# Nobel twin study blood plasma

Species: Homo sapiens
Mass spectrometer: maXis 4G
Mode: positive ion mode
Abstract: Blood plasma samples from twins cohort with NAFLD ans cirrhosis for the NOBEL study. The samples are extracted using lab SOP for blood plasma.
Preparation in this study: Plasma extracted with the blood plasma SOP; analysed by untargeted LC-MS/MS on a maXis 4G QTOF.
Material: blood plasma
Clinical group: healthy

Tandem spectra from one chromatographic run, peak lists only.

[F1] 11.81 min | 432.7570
- 86.094=207
- 124.999=133
- 163.016=187
- 164.997=78
- 184.074=999
- 193.025=86
- 223.023=82
- 229.035=122
- 261.085=82
- 432.758=91

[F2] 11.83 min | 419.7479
- 86.096=443
- 125.000=341
- 163.012=477
- 176.996=238
- 184.074=999
- 212.998=156
- 223.028=302
- 225.024=185
- 358.165=224
- 361.168=285

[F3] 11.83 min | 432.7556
- 86.097=442
- 95.082=151
- 125.000=360
- 140.983=159
- 163.013=266
- 175.001=145
- 184.075=999
- 195.034=159
- 359.210=206
- 361.164=153

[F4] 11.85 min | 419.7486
- 86.096=653
- 142.979=212
- 163.018=206
- 181.026=263
- 184.075=999
- 190.999=223
- 207.068=215
- 229.046=226
- 361.171=220
- 362.173=260

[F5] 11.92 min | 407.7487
- 86.096=408
- 125.000=322
- 184.074=999
- 189.006=185
- 239.052=188
- 264.268=280
- 335.152=159
- 337.168=626
- 339.164=270
- 407.748=210

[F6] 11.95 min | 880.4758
- 184.073=999
- 185.075=89
- 214.253=84
- 217.099=81
- 305.983=627
- 341.313=100
- 625.516=104
- 876.690=111
- 878.701=97
- 880.484=549

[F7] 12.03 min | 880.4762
- 104.105=69
- 125.001=110
- 135.116=81
- 184.073=999
- 185.076=77
- 305.978=591
- 306.986=185
- 341.302=66
- 878.700=97
- 880.483=290

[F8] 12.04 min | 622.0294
- 227.930=71
- 243.937=69
- 245.939=52
- 246.920=63
- 393.973=70
- 477.989=60
- 540.003=165
- 541.014=69
- 558.024=100
- 622.026=999

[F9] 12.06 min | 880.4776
- 146.981=119
- 184.074=902
- 214.255=123
- 217.103=293
- 305.981=999
- 306.984=123
- 504.353=121
- 625.506=156
- 878.724=144
- 880.475=562

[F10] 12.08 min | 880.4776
- 86.096=99
- 184.075=999
- 185.077=118
- 214.247=73
- 303.983=108
- 305.980=807
- 306.982=113
- 877.702=78
- 878.718=122
- 880.484=350

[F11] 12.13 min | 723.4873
- 184.073=372
- 327.079=390
- 383.141=443
- 439.204=437
- 495.266=896
- 551.330=515
- 663.454=999
- 664.460=510
- 685.438=820
- 686.443=308

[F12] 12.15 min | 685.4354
- 184.075=19
- 207.008=8
- 239.119=8
- 356.088=8
- 389.250=8
- 496.264=11
- 497.283=9
- 609.399=9
- 665.462=28
- 685.436=999

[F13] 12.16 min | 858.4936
- 86.096=131
- 184.073=999
- 194.122=159
- 268.004=218
- 269.012=172
- 283.998=461
- 284.997=131
- 478.323=144
- 562.266=140
- 758.574=205

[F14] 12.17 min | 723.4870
- 327.077=428
- 383.141=518
- 439.204=454
- 495.265=808
- 496.270=293
- 551.331=406
- 663.451=999
- 664.457=549
- 685.436=768
- 686.441=349

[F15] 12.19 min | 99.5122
- 79.001=367
- 88.004=760
- 88.989=69
- 89.003=263
- 97.010=999
- 98.007=221

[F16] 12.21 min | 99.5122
- 78.998=217
- 79.998=99
- 83.998=111
- 84.995=97
- 88.004=410
- 97.009=999

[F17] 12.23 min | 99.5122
- 88.004=330
- 88.999=95
- 92.999=119
- 97.008=999
- 97.114=88

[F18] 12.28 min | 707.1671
- 184.073=999
- 355.072=93
- 356.068=63
- 357.071=65
- 383.139=106
- 431.085=68
- 552.332=81
- 663.461=101
- 703.582=95
- 707.166=397

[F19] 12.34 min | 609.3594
- 123.108=52
- 169.079=50
- 222.023=47
- 439.211=58
- 457.704=52
- 522.062=50
- 606.572=101
- 607.287=59
- 607.420=46
- 609.360=999

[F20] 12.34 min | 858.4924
- 81.067=74
- 86.097=71
- 124.999=91
- 184.073=999
- 185.074=93
- 268.005=260
- 283.998=446
- 286.020=79
- 575.506=72
- 758.569=78

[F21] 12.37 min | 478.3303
- 97.103=231
- 121.065=543
- 184.077=369
- 205.108=219
- 230.011=237
- 307.095=219
- 309.131=219
- 323.924=214
- 417.384=219
- 478.335=999

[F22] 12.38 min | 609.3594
- 125.072=58
- 181.087=66
- 184.077=156
- 251.078=56
- 266.999=58
- 347.128=45
- 351.181=67
- 367.220=52
- 607.312=54
- 609.359=999

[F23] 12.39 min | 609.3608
- 164.995=46
- 183.057=47
- 211.098=47
- 238.067=65
- 262.258=47
- 269.138=48
- 295.160=43
- 337.160=53
- 607.324=56
- 609.366=999

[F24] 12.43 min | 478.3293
- 155.030=290
- 161.117=279
- 163.019=267
- 184.072=400
- 251.007=284
- 323.213=255
- 363.171=360
- 419.266=255
- 476.268=284
- 478.329=999

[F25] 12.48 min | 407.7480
- 86.095=409
- 124.999=245
- 184.072=999
- 189.005=201
- 191.006=154
- 203.022=156
- 264.270=358
- 265.270=164
- 337.169=611
- 407.752=159

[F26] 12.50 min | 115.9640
- 92.933=76
- 98.066=43
- 115.963=999

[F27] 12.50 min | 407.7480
- 86.096=327
- 125.000=219
- 163.014=344
- 184.073=999
- 185.012=175
- 189.005=317
- 262.247=243
- 264.269=850
- 337.168=778
- 339.163=200

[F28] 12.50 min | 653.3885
- 111.081=44
- 123.039=77
- 127.112=44
- 179.103=44
- 184.072=72
- 197.079=50
- 341.156=62
- 447.218=46
- 649.346=52
- 653.389=999

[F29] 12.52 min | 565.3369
- 119.049=55
- 124.045=51
- 124.088=41
- 134.113=47
- 253.106=40
- 282.283=132
- 299.303=114
- 310.307=90
- 387.705=42
- 565.335=999

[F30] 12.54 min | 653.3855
- 184.073=162
- 190.005=43
- 271.156=46
- 311.146=40
- 322.266=40
- 331.222=41
- 403.318=42
- 616.505=42
- 650.343=41
- 653.389=999

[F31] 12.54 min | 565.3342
- 93.076=48
- 98.067=62
- 184.065=64
- 282.280=240
- 284.290=68
- 291.194=55
- 310.310=256
- 352.193=57
- 504.270=48
- 565.338=999

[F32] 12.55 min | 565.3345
- 96.058=49
- 139.109=57
- 184.076=155
- 195.108=60
- 220.018=51
- 282.289=176
- 310.312=122
- 480.346=70
- 562.427=60
- 565.332=999

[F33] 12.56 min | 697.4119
- 184.074=183
- 233.161=38
- 267.122=47
- 283.145=44
- 348.164=32
- 625.238=35
- 625.316=64
- 651.409=29
- 695.426=36
- 697.415=999

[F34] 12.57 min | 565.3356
- 87.058=49
- 146.006=44
- 216.063=42
- 281.303=87
- 282.279=78
- 299.309=41
- 311.312=70
- 325.165=42
- 327.337=49
- 565.341=999

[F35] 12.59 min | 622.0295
- 225.930=49
- 227.927=49
- 243.938=54
- 287.946=49
- 331.952=75
- 393.974=60
- 477.992=69
- 540.003=110
- 558.010=71
- 622.028=999

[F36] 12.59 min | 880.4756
- 102.091=109
- 104.105=100
- 184.073=999
- 284.000=109
- 305.980=815
- 306.992=109
- 876.696=95
- 877.657=93
- 878.497=121
- 880.475=443

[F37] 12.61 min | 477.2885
- 140.902=106
- 253.044=210
- 254.059=117
- 309.105=232
- 365.169=288
- 419.234=139
- 475.189=147
- 475.326=104
- 475.401=108
- 477.283=999

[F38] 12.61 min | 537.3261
- 253.042=899
- 282.283=354
- 309.106=732
- 310.112=276
- 363.170=228
- 365.168=869
- 421.230=999
- 422.222=350
- 477.296=754
- 499.278=354

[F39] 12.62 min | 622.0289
- 225.935=52
- 243.941=78
- 274.931=40
- 289.944=94
- 391.967=35
- 393.972=37
- 475.990=43
- 477.990=62
- 540.004=130
- 622.028=999

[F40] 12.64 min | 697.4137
- 95.090=40
- 173.130=42
- 184.077=175
- 194.124=40
- 309.177=54
- 368.224=42
- 585.299=49
- 651.428=42
- 694.616=66
- 697.414=999

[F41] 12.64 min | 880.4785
- 104.106=166
- 184.073=999
- 185.075=161
- 275.969=119
- 283.994=111
- 305.980=845
- 306.988=114
- 307.985=189
- 625.502=132
- 880.489=559

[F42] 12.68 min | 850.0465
- 124.999=123
- 184.073=999
- 185.077=94
- 227.925=72
- 236.964=76
- 246.921=68
- 305.978=119
- 675.975=112
- 808.000=791
- 808.999=131

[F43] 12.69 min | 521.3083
- 123.037=95
- 124.081=47
- 137.133=70
- 184.078=90
- 281.048=86
- 299.063=50
- 309.108=49
- 351.175=84
- 476.137=85
- 521.307=999

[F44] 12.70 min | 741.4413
- 149.044=52
- 184.074=999
- 185.079=51
- 239.096=46
- 299.057=54
- 429.092=48
- 603.537=167
- 604.545=45
- 741.438=499

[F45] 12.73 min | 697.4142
- 86.097=53
- 184.073=182
- 203.113=57
- 211.090=57
- 257.134=60
- 282.287=73
- 287.109=54
- 695.410=60
- 695.606=53
- 697.418=999

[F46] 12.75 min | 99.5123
- 88.004=434
- 89.003=171
- 97.010=999
- 98.007=173

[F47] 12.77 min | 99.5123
- 78.995=152
- 81.068=99
- 88.003=470
- 89.002=433
- 97.009=999
- 97.981=129
- 98.005=271

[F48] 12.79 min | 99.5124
- 79.000=112
- 83.998=154
- 88.005=999
- 89.003=255
- 97.010=804
- 98.008=258

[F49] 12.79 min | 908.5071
- 104.108=124
- 184.071=81
- 283.023=106
- 286.002=68
- 305.933=65
- 305.981=999
- 306.982=246
- 502.330=66
- 906.497=313
- 908.505=480

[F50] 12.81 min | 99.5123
- 78.998=148
- 79.996=71
- 88.005=308
- 89.001=188
- 97.009=999
- 98.007=151

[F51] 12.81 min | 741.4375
- 125.000=92
- 184.073=999
- 226.041=51
- 265.018=47
- 299.063=111
- 503.115=64
- 603.543=130
- 604.539=54
- 741.444=605

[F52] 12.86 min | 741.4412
- 167.059=55
- 184.074=999
- 225.045=119
- 281.049=89
- 299.063=299
- 301.057=59
- 429.094=56
- 503.109=60
- 603.540=50
- 741.443=478

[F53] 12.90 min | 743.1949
- 149.047=233
- 167.055=309
- 184.074=999
- 281.052=261
- 299.062=999
- 300.064=250
- 359.030=241
- 429.093=238
- 503.111=419
- 741.440=595

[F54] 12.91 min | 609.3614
- 121.102=40
- 184.108=47
- 287.116=47
- 293.139=42
- 339.146=39
- 465.740=38
- 501.707=35
- 564.538=42
- 607.324=43
- 609.363=999

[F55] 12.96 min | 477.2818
- 113.095=53
- 199.067=74
- 208.932=71
- 209.946=62
- 239.274=64
- 249.108=55
- 307.111=65
- 376.312=61
- 474.363=53
- 477.286=999

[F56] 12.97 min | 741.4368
- 167.059=61
- 184.073=999
- 185.081=53
- 239.096=84
- 281.052=85
- 299.063=224
- 417.045=53
- 429.081=61
- 504.111=55
- 741.440=927

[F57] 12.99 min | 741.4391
- 124.083=51
- 151.074=41
- 184.073=999
- 239.089=42
- 266.999=72
- 299.063=110
- 504.099=42
- 603.546=61
- 604.548=53
- 741.441=697

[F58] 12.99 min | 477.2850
- 109.097=67
- 169.098=59
- 182.047=56
- 227.099=52
- 251.045=81
- 261.977=55
- 324.218=55
- 329.159=51
- 462.345=52
- 477.282=999

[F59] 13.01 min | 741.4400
- 135.113=61
- 165.162=53
- 181.081=56
- 184.075=999
- 263.119=52
- 299.061=67
- 603.523=59
- 603.562=88
- 739.350=82
- 741.441=888

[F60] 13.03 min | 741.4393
- 184.074=999
- 185.076=72
- 299.070=75
- 738.519=45
- 741.435=687

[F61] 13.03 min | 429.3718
- 163.109=195
- 165.090=128
- 167.073=187
- 177.091=181
- 184.075=275
- 191.109=234
- 251.140=116
- 329.168=110
- 427.305=181
- 429.375=999

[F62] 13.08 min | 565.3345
- 101.071=47
- 221.178=32
- 250.163=32
- 256.123=25
- 281.294=52
- 282.283=128
- 310.311=89
- 311.317=58
- 505.677=27
- 565.337=999

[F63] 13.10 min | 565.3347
- 200.140=47
- 200.897=37
- 209.114=58
- 237.098=41
- 281.295=73
- 282.279=83
- 310.314=114
- 331.137=55
- 436.804=52
- 565.334=999

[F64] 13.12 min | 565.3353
- 85.104=45
- 216.063=51
- 222.051=45
- 282.286=150
- 283.280=59
- 309.329=58
- 310.302=71
- 413.390=43
- 563.353=49
- 565.335=999

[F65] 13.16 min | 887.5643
- 86.096=313
- 161.135=261
- 184.072=650
- 268.004=568
- 283.998=554
- 625.523=437
- 626.530=217
- 627.535=999
- 628.536=407
- 885.553=211

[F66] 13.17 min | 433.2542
- 184.078=358
- 223.066=108
- 268.148=108
- 276.030=113
- 295.148=221
- 337.167=116
- 343.204=134
- 376.246=174
- 428.295=126
- 433.260=999

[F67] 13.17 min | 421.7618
- 86.097=270
- 124.997=316
- 163.015=591
- 185.013=562
- 194.001=402
- 197.011=333
- 225.039=310
- 236.066=293
- 239.992=276
- 337.165=999

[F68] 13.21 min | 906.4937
- 104.106=147
- 184.079=99
- 260.924=53
- 265.998=52
- 283.997=95
- 305.980=999
- 306.982=158
- 307.978=66
- 558.253=50
- 906.496=343

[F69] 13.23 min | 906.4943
- 104.108=227
- 146.984=74
- 184.073=129
- 246.909=87
- 283.018=69
- 303.986=63
- 305.980=999
- 306.984=215
- 637.469=69
- 906.491=414

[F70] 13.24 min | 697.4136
- 184.077=44
- 191.070=44
- 223.062=32
- 243.174=36
- 331.358=32
- 341.022=45
- 371.108=32
- 623.630=32
- 695.357=36
- 697.412=999

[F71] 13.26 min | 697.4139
- 184.071=37
- 245.149=35
- 246.076=44
- 257.035=48
- 339.283=33
- 392.375=30
- 491.679=34
- 585.287=35
- 651.413=44
- 697.418=999

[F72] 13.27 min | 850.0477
- 104.109=113
- 124.999=58
- 184.073=938
- 185.082=72
- 305.981=79
- 355.072=97
- 543.956=70
- 808.003=999
- 809.017=144
- 850.049=190

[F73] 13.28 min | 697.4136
- 85.102=33
- 93.070=36
- 121.060=39
- 170.059=25
- 199.057=55
- 271.113=44
- 339.287=35
- 463.221=41
- 561.510=28
- 697.417=999

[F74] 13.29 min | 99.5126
- 78.999=110
- 83.999=52
- 88.005=681
- 89.002=148
- 97.010=999
- 97.099=43
- 98.008=180

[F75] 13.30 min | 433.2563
- 86.095=61
- 94.038=54
- 99.076=54
- 141.165=67
- 151.072=55
- 194.991=101
- 216.937=54
- 263.057=63
- 271.116=58
- 433.257=999

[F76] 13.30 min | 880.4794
- 86.095=157
- 184.075=683
- 283.997=266
- 305.982=999
- 306.978=128
- 506.357=161
- 601.517=126
- 603.525=153
- 861.069=130
- 880.487=394

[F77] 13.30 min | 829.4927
- 95.088=47
- 146.979=82
- 166.058=44
- 184.075=999
- 185.080=51
- 237.978=40
- 825.654=74
- 826.667=92
- 827.703=49
- 829.488=246

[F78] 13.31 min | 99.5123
- 79.000=140
- 83.996=42
- 88.005=393
- 89.003=141
- 97.010=999
- 98.010=298

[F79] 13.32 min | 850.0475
- 184.074=569
- 185.073=110
- 248.916=89
- 355.073=107
- 359.954=87
- 371.096=83
- 675.982=149
- 808.007=999
- 809.000=247
- 850.042=186

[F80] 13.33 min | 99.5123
- 79.000=196
- 88.004=441
- 89.002=107
- 92.951=52
- 97.009=999
- 98.005=255

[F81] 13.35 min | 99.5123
- 79.001=191
- 82.937=73
- 88.005=531
- 97.011=999
- 98.005=319

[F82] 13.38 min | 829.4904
- 125.001=63
- 184.073=999
- 185.081=67
- 186.081=53
- 197.083=55
- 243.013=43
- 283.998=91
- 297.098=44
- 515.448=52
- 829.490=339

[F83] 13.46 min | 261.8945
- 103.038=390
- 121.065=425
- 127.037=505
- 130.950=436
- 192.875=975
- 215.887=964
- 217.886=471
- 226.881=528
- 233.907=436
- 261.892=999

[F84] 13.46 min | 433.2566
- 111.042=128
- 198.093=138
- 199.845=133
- 205.158=120
- 208.913=165
- 213.043=258
- 213.114=138
- 335.380=120
- 431.211=130
- 433.253=999

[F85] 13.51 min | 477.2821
- 85.101=34
- 137.079=36
- 187.031=32
- 209.001=37
- 243.086=34
- 251.045=41
- 451.031=37
- 475.243=53
- 475.398=42
- 477.283=999

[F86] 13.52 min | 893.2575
- 149.046=308
- 223.063=264
- 225.042=252
- 266.998=386
- 281.049=440
- 299.061=488
- 355.070=999
- 356.071=600
- 359.028=461
- 371.101=548

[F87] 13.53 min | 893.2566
- 149.044=285
- 223.065=414
- 225.043=191
- 266.998=245
- 285.011=298
- 299.062=415
- 355.067=999
- 356.070=229
- 359.027=450
- 371.101=374

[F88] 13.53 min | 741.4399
- 124.998=112
- 184.073=993
- 222.079=54
- 231.199=65
- 231.764=84
- 310.311=95
- 463.229=70
- 738.496=102
- 738.587=84
- 741.442=999

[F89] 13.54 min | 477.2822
- 87.056=43
- 118.969=80
- 215.021=45
- 225.077=53
- 251.041=46
- 275.134=59
- 458.188=49
- 475.303=60
- 475.407=61
- 477.281=999

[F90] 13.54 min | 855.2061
- 184.074=494
- 266.995=158
- 268.997=158
- 299.060=155
- 355.069=284
- 356.073=199
- 357.073=153
- 371.100=266
- 809.001=177
- 855.209=999

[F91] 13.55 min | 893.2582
- 167.054=165
- 223.064=256
- 225.042=229
- 281.053=251
- 285.014=217
- 299.063=358
- 355.068=999
- 356.071=381
- 359.025=229
- 371.099=370

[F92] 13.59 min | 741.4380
- 103.079=48
- 124.999=82
- 182.084=39
- 184.072=815
- 416.025=36
- 503.104=52
- 507.244=43
- 684.649=41
- 698.136=36
- 741.442=999

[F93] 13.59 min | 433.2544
- 137.055=78
- 161.011=72
- 166.083=78
- 171.112=65
- 210.226=67
- 215.029=60
- 234.893=75
- 273.073=70
- 376.217=62
- 433.258=999

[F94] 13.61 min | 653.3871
- 137.059=29
- 185.080=29
- 197.077=23
- 264.272=21
- 287.146=28
- 288.935=25
- 541.277=27
- 586.992=28
- 632.632=38
- 653.385=999

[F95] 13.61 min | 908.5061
- 99.080=73
- 104.107=150
- 184.078=103
- 237.106=73
- 246.904=100
- 283.995=122
- 305.979=999
- 306.979=201
- 906.500=446
- 908.504=455

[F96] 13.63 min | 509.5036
- 123.082=138
- 254.247=686
- 255.245=174
- 272.275=235
- 282.276=999
- 283.280=214
- 299.301=174
- 449.289=135
- 507.306=144
- 509.508=868

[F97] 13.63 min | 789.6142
- 125.000=57
- 184.074=999
- 185.077=84
- 785.590=51
- 786.601=237
- 787.606=127

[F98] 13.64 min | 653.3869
- 123.086=29
- 139.041=21
- 151.150=24
- 195.101=22
- 223.092=23
- 227.091=26
- 282.289=30
- 549.508=22
- 650.645=27
- 653.388=999

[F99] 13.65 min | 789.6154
- 125.000=68
- 184.073=999
- 185.076=83
- 785.588=60
- 786.601=242
- 787.605=138

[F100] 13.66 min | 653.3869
- 155.069=34
- 172.061=26
- 190.899=51
- 215.088=27
- 237.108=31
- 264.012=31
- 284.295=40
- 315.182=31
- 608.399=35
- 653.390=999

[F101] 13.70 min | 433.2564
- 91.057=84
- 121.098=80
- 184.076=182
- 261.182=82
- 338.931=93
- 365.193=87
- 390.295=104
- 415.739=87
- 425.958=82
- 433.262=999

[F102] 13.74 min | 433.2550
- 95.079=62
- 153.093=87
- 156.962=96
- 190.908=124
- 197.010=64
- 204.116=102
- 214.998=64
- 282.109=65
- 290.916=76
- 433.254=999

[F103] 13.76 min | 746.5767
- 124.999=93
- 184.074=999
- 185.076=84
- 743.447=84
- 743.570=56
- 746.570=229

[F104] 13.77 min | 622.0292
- 243.944=41
- 245.941=55
- 267.937=55
- 269.933=37
- 290.005=41
- 455.987=53
- 540.004=103
- 619.370=43
- 619.404=38
- 622.028=999

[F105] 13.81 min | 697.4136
- 121.101=31
- 123.049=28
- 184.071=38
- 190.902=42
- 193.010=37
- 197.082=48
- 449.237=28
- 695.402=28
- 695.466=47
- 697.414=999

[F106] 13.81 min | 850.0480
- 86.095=141
- 124.997=120
- 153.006=176
- 181.082=116
- 184.075=964
- 245.940=112
- 247.932=124
- 267.997=122
- 807.999=999
- 809.015=209

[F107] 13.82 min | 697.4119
- 137.055=46
- 184.068=57
- 190.907=40
- 228.097=51
- 257.134=52
- 333.213=27
- 463.225=31
- 694.471=30
- 695.500=32
- 697.413=999

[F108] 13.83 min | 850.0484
- 175.991=126
- 177.010=72
- 184.073=597
- 209.076=83
- 212.912=106
- 225.013=72
- 299.931=72
- 675.980=162
- 808.001=999
- 808.997=295

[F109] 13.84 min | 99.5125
- 79.996=168
- 83.996=196
- 88.006=443
- 89.002=173
- 97.010=999
- 98.006=598

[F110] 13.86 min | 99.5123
- 79.001=244
- 84.995=150
- 88.004=999
- 97.009=661
- 97.092=71
- 98.006=272

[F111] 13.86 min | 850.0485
- 175.986=58
- 184.073=555
- 216.949=61
- 227.922=84
- 305.986=105
- 675.982=70
- 807.996=999
- 808.989=127
- 810.001=71
- 850.046=246

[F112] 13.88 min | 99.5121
- 78.999=59
- 88.005=601
- 97.010=999
- 98.009=261

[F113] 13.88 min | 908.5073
- 104.107=183
- 283.022=144
- 305.983=999
- 306.982=165
- 307.975=78
- 741.429=72
- 741.459=71
- 838.628=77
- 906.496=454
- 908.503=418

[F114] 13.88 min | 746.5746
- 86.096=67
- 184.073=999
- 185.077=108
- 315.200=46
- 709.375=80
- 742.434=88
- 743.446=145
- 743.576=49
- 746.564=231

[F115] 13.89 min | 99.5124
- 76.933=109
- 78.999=210
- 88.005=330
- 93.001=76
- 97.010=999
- 98.012=62

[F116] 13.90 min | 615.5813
- 208.971=118
- 235.096=128
- 264.269=136
- 312.156=110
- 460.393=99
- 611.438=107
- 612.367=191
- 612.556=112
- 612.651=133
- 615.586=999

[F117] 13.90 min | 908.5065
- 104.108=231
- 184.074=137
- 283.020=57
- 305.984=999
- 306.980=308
- 307.979=58
- 469.199=57
- 742.455=63
- 906.488=404
- 908.502=210

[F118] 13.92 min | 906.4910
- 163.018=55
- 184.070=81
- 283.018=140
- 284.001=74
- 305.980=999
- 306.976=111
- 427.196=64
- 695.427=60
- 741.443=57
- 906.489=192
